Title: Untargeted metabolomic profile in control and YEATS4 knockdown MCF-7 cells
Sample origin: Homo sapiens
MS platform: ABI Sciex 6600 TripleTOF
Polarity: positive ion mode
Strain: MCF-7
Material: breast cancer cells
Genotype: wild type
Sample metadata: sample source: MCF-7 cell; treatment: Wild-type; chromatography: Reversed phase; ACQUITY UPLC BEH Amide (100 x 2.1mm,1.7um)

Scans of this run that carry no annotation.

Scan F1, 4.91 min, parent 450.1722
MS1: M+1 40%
55.936 8
97.015 8
110.076 8
116.074 16
118.095 8
144.833 8
150.950 8
160.103 8
177.090 8
186.081 8
220.034 16
255.133 8
269.091 16
270.855 8
272.066 8
275.104 8
296.052 8
301.347 8
312.736 8
315.818 8
317.091 8
325.327 7
326.037 7
326.806 7
327.076 7
335.108 100
348.406 8
368.081 8
383.789 8
390.150 8
421.785 8
427.472 8
436.292 8
437.244 8
438.094 16
439.265 8

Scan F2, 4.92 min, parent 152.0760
48.940 10
53.955 10
56.050 100
61.011 20
62.067 10
63.010 87
65.041 10
73.085 10
74.033 10
77.041 10
81.067 10
89.025 10
93.053 10
100.885 10
101.892 9
102.087 9
105.901 9
106.069 20
106.910 9
107.077 41
108.049 9
109.074 10
109.870 9
112.101 9
117.150 9
121.143 9
121.992 9
122.830 9
122.967 9
124.079 10
128.102 9
133.063 9
134.061 20
134.938 9
146.880 10
152.076 20

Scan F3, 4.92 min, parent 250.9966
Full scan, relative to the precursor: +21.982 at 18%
51.005 9
59.049 9
63.009 18
72.081 18
97.044 9
135.133 9
144.114 9
155.023 8
155.946 8
157.142 8
159.950 8
160.099 9
161.107 8
161.997 8
166.157 8
169.979 8
171.824 9
172.167 8
172.988 8
174.857 8
175.152 8
176.037 9
176.834 8
179.074 8
182.031 8
185.939 8
187.041 8
188.989 8
190.944 8
191.103 8
191.811 8
192.112 8
194.114 8
196.976 18
223.979 100
225.855 9

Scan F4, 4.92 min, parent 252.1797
59.051 7
66.012 6
68.100 6
68.971 6
69.920 6
84.086 7
85.017 7
99.057 22
101.014 7
108.016 7
109.001 7
113.064 15
116.062 7
123.064 7
124.047 15
133.080 7
134.061 7
137.059 7
148.113 15
151.095 7
155.121 22
166.995 7
170.053 15
173.083 7
174.914 7
175.903 6
177.981 6
178.100 7
178.922 6
196.058 7
202.101 7
207.159 7
223.975 7
224.973 7
244.839 7
252.176 100

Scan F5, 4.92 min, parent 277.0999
40.011 20
72.080 20
76.043 20
84.080 40
96.981 20
98.979 100
142.054 20
151.052 20
154.021 40
157.025 20
161.041 20
173.134 17
173.968 17
175.154 17
176.080 17
176.815 17
178.083 17
181.800 17
184.007 17
185.036 17
185.145 17
186.883 17
187.878 17
188.236 17
190.146 17
194.920 17
195.098 17
196.060 17
198.084 17
201.128 17
201.870 17
204.074 17
206.771 17
222.237 20
231.132 60
270.046 20

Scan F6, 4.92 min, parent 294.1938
55.045 25
70.063 25
84.079 50
85.032 50
86.099 25
87.046 25
97.033 25
98.099 25
98.985 25
100.078 75
120.086 75
130.088 100
132.108 50
154.020 25
162.018 25
164.075 25
176.944 25
187.018 21
187.980 25
188.169 21
189.132 21
194.020 25
196.822 21
198.135 21
202.913 21
203.865 21
206.006 21
207.042 21
207.159 21
207.961 21
210.119 25
230.154 25
253.130 25
258.152 25
276.156 25
277.210 25

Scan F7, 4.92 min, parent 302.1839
53.001 20
70.067 100
72.087 20
92.105 20
98.989 20
104.106 20
116.071 60
117.057 20
120.081 20
121.033 20
122.057 20
140.033 20
141.053 20
145.065 20
154.027 20
158.965 20
160.032 20
163.013 20
164.055 20
169.143 60
172.005 20
172.950 20
176.039 20
184.089 20
185.082 20
186.083 40
196.107 20
198.973 20
202.011 20
210.013 20
220.036 40
226.246 20
230.150 20
239.074 20
242.115 20
244.002 20

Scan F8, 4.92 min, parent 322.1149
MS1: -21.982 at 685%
43.018 20
45.038 20
70.063 40
86.101 40
102.060 20
104.114 80
117.057 40
120.081 20
141.009 20
146.984 60
155.932 20
160.035 40
161.891 20
175.093 20
176.022 20
178.871 20
203.055 20
210.099 17
212.132 17
214.958 17
215.133 20
216.782 17
217.138 17
218.046 17
221.038 20
222.786 17
223.006 17
223.859 17
225.747 17
236.947 20
245.180 20
259.758 20
262.856 20
263.039 100
284.993 20
305.187 20

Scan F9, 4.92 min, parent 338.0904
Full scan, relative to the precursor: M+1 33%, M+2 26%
60.077 20
86.096 80
94.875 20
101.060 20
104.111 100
112.055 20
116.068 20
130.064 20
133.028 20
151.816 20
152.053 20
155.091 20
180.828 20
190.071 20
202.021 20
205.017 20
206.818 20
211.141 20
213.868 20
220.053 20
221.034 17
222.924 20
224.095 17
233.078 17
236.191 17
238.924 20
239.070 17
240.733 20
241.969 20
250.830 17
252.315 17
290.351 20
297.003 20
305.165 20
328.849 20
335.661 20

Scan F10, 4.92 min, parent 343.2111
59.090 16
67.054 16
70.065 100
72.083 33
86.104 16
104.112 33
116.070 33
122.076 33
127.091 33
133.063 16
150.889 16
154.025 16
154.942 33
155.089 49
159.089 16
163.094 16
165.065 16
170.000 16
172.948 33
182.979 16
197.096 16
200.132 16
204.956 16
205.103 16
209.043 16
211.045 16
220.042 16
221.222 16
227.031 16
230.129 33
240.240 33
242.008 16
242.209 16
244.936 16
252.279 16
254.025 16

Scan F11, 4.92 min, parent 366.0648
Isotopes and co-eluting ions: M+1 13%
70.067 79
116.073 100

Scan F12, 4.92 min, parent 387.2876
116.070 100
152.055 33
168.063 33
170.849 33
175.130 67
185.093 33
204.763 33
219.153 33
220.892 33
233.235 33
236.072 33
248.029 33
256.140 33
257.164 33
261.035 29
266.063 33
270.108 33
272.047 33
280.988 33
284.234 29
288.119 33
291.730 29
292.838 29
295.124 29
296.088 29
297.173 29
297.995 29
322.991 33
326.387 33
345.767 33
346.000 33
355.957 33
359.820 33
366.952 33
381.732 33
387.290 100

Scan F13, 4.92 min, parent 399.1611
56.051 33
66.898 33
70.064 33
71.069 33
84.046 67
85.096 33
87.935 33
97.033 67
102.058 33
108.985 33
114.917 33
116.073 33
120.083 33
128.088 33
136.064 67
151.053 33
152.885 33
161.072 33
195.187 33
213.120 33
229.036 33
248.849 33
250.098 100
254.027 33
267.052 33
269.088 33
273.094 33
278.999 33
283.053 33
288.269 67
295.030 33
296.035 33
298.060 33
302.778 33
312.311 33
340.931 33

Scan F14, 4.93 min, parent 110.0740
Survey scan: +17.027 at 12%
40.013 43
40.910 43
42.035 43
43.024 43
44.041 43
50.056 43
51.949 43
52.935 43
54.033 43
55.026 43
56.048 100
62.071 43
64.930 43
69.906 43
70.945 43
76.952 43
81.045 50
82.058 43
83.062 50
91.010 43
93.053 50
93.944 43
95.077 43
95.854 43
95.978 43
96.118 43
96.893 43
100.850 43
104.868 43
107.896 43

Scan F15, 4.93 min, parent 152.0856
42.910 7
44.051 7
45.925 7
53.972 8
56.051 64
57.052 15
58.069 8
59.049 8
60.995 8
62.092 8
63.007 100
65.039 8
66.909 7
67.043 7
68.916 7
70.068 7
71.018 7
74.000 8
80.054 8
81.036 8
83.062 15
86.996 8
89.019 8
92.051 15
106.066 15
107.076 39
113.054 7
116.008 7
117.059 7
117.869 7
118.897 7
120.092 7
121.002 7
122.057 8
134.063 23
135.039 8

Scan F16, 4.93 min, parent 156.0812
41.921 4
42.033 4
43.017 4
46.006 4
54.035 4
56.052 8
56.966 21
59.049 4
66.034 4
68.054 4
72.084 4
72.934 4
81.057 4
82.055 27
83.060 82
85.077 8
93.047 32
94.879 4
95.063 17
96.999 8
102.016 4
103.904 4
108.016 4
110.076 100
110.906 4
111.056 4
111.906 4
112.043 4
112.907 4
113.110 4
113.874 4
115.027 4
117.123 4
118.069 4
119.076 4
120.866 4

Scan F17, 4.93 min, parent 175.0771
41.039 4
56.050 5
70.067 28
84.047 100

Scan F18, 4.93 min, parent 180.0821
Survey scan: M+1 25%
44.045 4
45.035 10
50.941 4
52.024 4
56.966 100
60.055 5
63.984 5
68.965 5
70.069 15
76.902 5
84.048 15
108.093 5
111.071 5
117.056 5
126.867 4
129.845 4
130.055 4
132.075 4
134.100 10
135.111 5
136.101 4
136.865 4
137.113 4
138.815 4
139.094 4
139.925 4
140.028 4
141.987 4
143.859 4
145.097 4
146.062 4
150.138 4
152.105 5
152.906 4
153.192 4
159.806 5

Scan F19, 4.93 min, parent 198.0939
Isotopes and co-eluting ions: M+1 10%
83.063 10
93.050 8
95.063 6
98.978 14
110.075 100
156.079 4

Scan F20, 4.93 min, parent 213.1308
70.067 100
98.978 5
110.075 14
116.074 7

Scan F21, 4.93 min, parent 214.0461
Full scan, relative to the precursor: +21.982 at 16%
54.987 7
56.965 7
70.068 59
71.071 14
98.979 100
106.002 5
107.061 5
136.010 17
154.028 5
154.940 5

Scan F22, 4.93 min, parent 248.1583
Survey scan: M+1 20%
41.047 11
54.984 11
56.951 11
59.052 11
60.079 11
70.065 11
71.072 11
72.088 21
80.051 11
81.997 11
85.034 100
98.976 32
103.041 43
105.957 21
106.936 11
111.008 11
116.073 21
118.947 11
121.998 11
142.950 9
143.957 9
144.117 11
145.970 9
147.167 9
149.189 9
149.909 9
154.898 9
156.953 9
161.992 9
163.902 9
164.913 9
188.055 11
205.970 11
207.998 11
215.969 11
219.884 11

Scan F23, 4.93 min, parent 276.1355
58.997 20
60.045 20
85.033 20
86.989 20
97.017 20
98.976 100
102.953 20
109.104 40
115.086 20
116.070 20
118.069 20
120.106 20
128.057 20
144.107 40
154.133 20
156.039 40
157.018 20
184.119 17
186.014 17
189.105 17
189.856 17
192.083 17
193.830 20
195.089 20
195.983 17
198.042 17
202.163 17
203.120 20
204.150 20
212.114 20
216.060 20
234.165 20
238.959 20
241.036 20
265.243 20
266.161 20

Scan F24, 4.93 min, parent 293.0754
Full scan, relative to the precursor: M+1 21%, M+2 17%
54.983 33
72.084 67
73.089 33
85.050 33
86.058 33
113.040 33
114.059 67
116.073 33
117.079 33
118.091 33
120.089 33
122.076 33
127.064 33
130.051 33
131.041 33
140.038 33
143.975 33
146.077 33
170.058 100
172.082 33
174.144 33
198.165 29
198.949 29
200.112 29
200.841 29
214.098 33
214.254 29
215.136 29
216.165 29
216.267 29
217.274 33
218.197 29
231.767 33
270.281 33
276.803 33
277.700 33

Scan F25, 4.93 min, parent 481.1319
70.065 10
116.074 100

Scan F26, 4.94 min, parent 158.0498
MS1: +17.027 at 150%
41.043 20
42.003 17
44.051 20
50.982 17
54.934 17
56.968 40
58.069 20
59.066 17
60.086 17
68.056 20
68.999 17
70.066 100
71.074 60
71.919 17
72.089 20
74.945 17
75.082 20
78.037 17
83.051 20
84.046 100
85.030 20
98.078 20
98.982 20
111.066 20
112.088 17
113.063 20
114.071 17
117.080 17
118.967 17
120.112 17
120.927 17
121.043 17
124.003 17
125.856 17
126.947 17
127.067 17

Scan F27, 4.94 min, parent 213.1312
70.067 100
116.074 9

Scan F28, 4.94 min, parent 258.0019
40.925 5
52.054 5
56.965 5
70.070 16
86.060 16
98.982 100
103.044 10
104.108 5
116.079 5
138.023 5
152.180 4
152.918 4
153.920 4
155.030 16
155.899 4
156.839 4
157.020 4
160.883 4
161.994 4
163.936 4
164.818 4
166.020 4
167.026 4
168.037 4
169.899 4
170.108 4
171.033 4
172.948 10
180.029 5
187.079 5
198.072 5
204.022 5
206.816 5
227.133 5
244.210 10
255.861 5

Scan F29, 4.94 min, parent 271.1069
56.968 25
63.938 25
70.069 25
72.082 25
81.046 25
98.982 100
128.042 25
134.065 50
138.998 25
144.023 25
146.072 25
149.070 25
150.064 25
152.076 100
154.023 50
156.036 50
163.090 25
166.908 25
174.049 21
175.089 25
176.095 50
179.120 21
180.971 21
191.093 21
191.928 21
192.816 21
194.097 25
196.859 21
199.957 21
204.942 21
208.964 25
219.076 50
220.097 50
224.084 25
225.030 25
271.107 50

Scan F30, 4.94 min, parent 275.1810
46.071 25
70.068 50
71.064 25
74.012 25
86.006 25
88.063 25
98.980 25
108.935 25
115.091 25
116.071 25
119.133 25
124.070 25
144.110 25
152.035 25
154.022 50
155.087 25
158.132 25
187.083 25
188.090 25
192.852 25
196.073 21
196.899 21
197.086 21
198.904 21
203.162 100
205.039 21
207.093 21
207.894 21
209.012 21
209.136 21
214.049 25
221.866 25
246.061 25
250.290 25
255.940 25
258.157 25

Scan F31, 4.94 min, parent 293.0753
60.030 25
72.083 100
73.084 25
84.047 25
91.946 25
101.113 25
113.051 25
118.092 25
119.092 25
153.038 25
172.082 50
176.881 50
177.959 21
180.954 21
181.066 21
181.844 21
183.923 21
185.074 21
185.920 21
186.108 25
187.788 21
189.904 21
190.018 21
190.918 21
193.096 21
194.883 21
196.229 21
202.869 21
204.120 21
205.138 21
205.917 21
207.931 21
210.193 21
228.102 25
246.182 25
275.188 25

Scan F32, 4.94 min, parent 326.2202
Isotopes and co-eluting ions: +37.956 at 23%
59.052 14
70.068 100
86.096 14
93.001 14
94.029 14
97.070 14
98.060 14
110.044 14
112.891 14
116.074 28
117.089 14
132.116 14
154.025 14
183.167 14
209.090 14
213.133 42
223.107 12
226.073 12
228.953 12
229.170 12
229.899 12
232.148 12
234.944 12
245.933 12
246.156 12
246.796 14
247.041 12
247.850 12
248.745 12
249.832 12
249.945 12
250.766 12
262.331 14
285.010 14
290.922 14
300.945 14

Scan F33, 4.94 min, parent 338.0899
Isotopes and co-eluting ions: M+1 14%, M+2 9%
40.967 16
60.082 16
71.071 16
83.060 16
84.969 16
86.099 32
94.930 16
104.108 100
116.050 16
130.095 16
155.983 16
165.996 16
169.077 16
183.074 16
186.227 16
214.160 14
215.854 14
219.145 14
220.049 16
220.243 14
222.992 14
223.920 14
224.049 14
224.268 14
229.192 14
229.816 14
230.944 14
234.010 14
235.035 14
239.153 14
242.906 16
244.006 14
278.145 16
279.011 16
283.870 16
307.674 16

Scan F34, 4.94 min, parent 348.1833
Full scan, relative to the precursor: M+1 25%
40.961 14
50.900 12
52.071 12
60.057 42
61.012 14
70.068 42
72.082 28
97.031 42
98.064 14
98.989 14
104.064 14
112.094 14
116.077 14
130.095 14
130.967 14
132.970 14
136.067 100
146.071 42
147.916 14
158.102 28
165.094 14
170.060 14
175.125 70
176.971 14
179.786 14
186.020 14
194.893 14
244.059 14
253.092 12
254.106 12
255.994 12
256.273 14
270.811 14
276.014 14
314.790 14
330.174 14

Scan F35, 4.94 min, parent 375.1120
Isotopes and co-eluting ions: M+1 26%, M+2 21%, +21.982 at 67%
42.944 50
70.068 50
86.062 50
97.135 50
107.937 50
116.065 50
117.910 50
146.059 50
160.906 50
176.881 50
216.118 50
221.069 50
225.167 50
247.260 43
248.208 43
249.887 43
251.802 43
255.025 43
255.928 43
257.031 100
257.913 43
258.087 43
259.292 43
259.883 43
260.862 43
261.169 43
262.017 43
262.914 43
276.834 50
277.119 43
277.866 43
279.979 43
280.143 43
280.341 43
295.927 50
299.698 50

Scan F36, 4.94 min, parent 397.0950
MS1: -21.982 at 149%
42.994 50
54.072 43
56.055 43
70.069 50
80.089 50
82.063 50
85.032 50
91.032 50
100.085 50
116.070 50
118.075 50
119.090 50
132.111 50
169.101 50
176.877 100
184.049 50
200.254 50
213.116 100
226.022 50
235.138 50
254.162 50
259.122 50
266.878 50
269.949 50
280.962 50
282.151 50
284.889 50
294.307 50
296.033 50
304.719 50
312.009 50
316.668 50
324.086 50
375.078 50
380.289 50
395.445 50

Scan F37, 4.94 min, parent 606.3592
176.877 50
180.037 50
183.057 50
187.091 50
218.129 50
254.111 50
255.039 50
280.906 50
288.291 50
294.044 50
298.259 50
308.101 50
353.718 100
380.780 50
411.943 50
412.502 50
420.775 100
431.819 50
432.973 50
445.096 50
453.422 50
501.223 50
503.863 50
508.089 50
519.692 50
539.073 50
542.855 50
544.297 50
549.318 50
559.922 50
562.289 50
569.255 50
570.930 50
582.462 50
588.423 50
589.316 50

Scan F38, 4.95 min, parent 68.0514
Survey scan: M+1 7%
40.019 33
41.042 100
41.956 29
42.124 67
45.184 33
45.969 29
51.320 29
51.788 29
52.013 29
53.526 29
54.315 29
54.458 29
54.643 29
54.834 33
54.999 33
55.745 29
55.910 29
57.668 29
59.038 29
59.380 29
59.890 29
60.059 29
60.937 29
61.195 29
61.795 29
62.584 29
62.998 29
65.996 29
68.052 33

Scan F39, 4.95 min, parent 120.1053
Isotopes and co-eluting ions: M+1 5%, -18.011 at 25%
43.019 14
44.050 4
58.066 92
59.075 53
60.083 13
77.042 4
102.093 100
103.058 5

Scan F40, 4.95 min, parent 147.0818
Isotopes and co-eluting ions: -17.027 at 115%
40.959 12
42.033 10
43.044 10
44.051 100
45.035 23
51.025 23
51.910 12
56.051 47
58.067 47
59.073 23
60.086 23
64.930 77
67.054 23
69.032 12
72.051 12
73.029 23
83.072 12
84.083 58
85.931 10
86.061 35
90.057 12
91.057 47
92.052 12
100.039 12
101.072 35
101.971 10
102.095 72
102.934 10
104.061 10
104.969 10
105.957 23
106.060 10
112.079 10
112.982 10
119.088 23
120.106 23
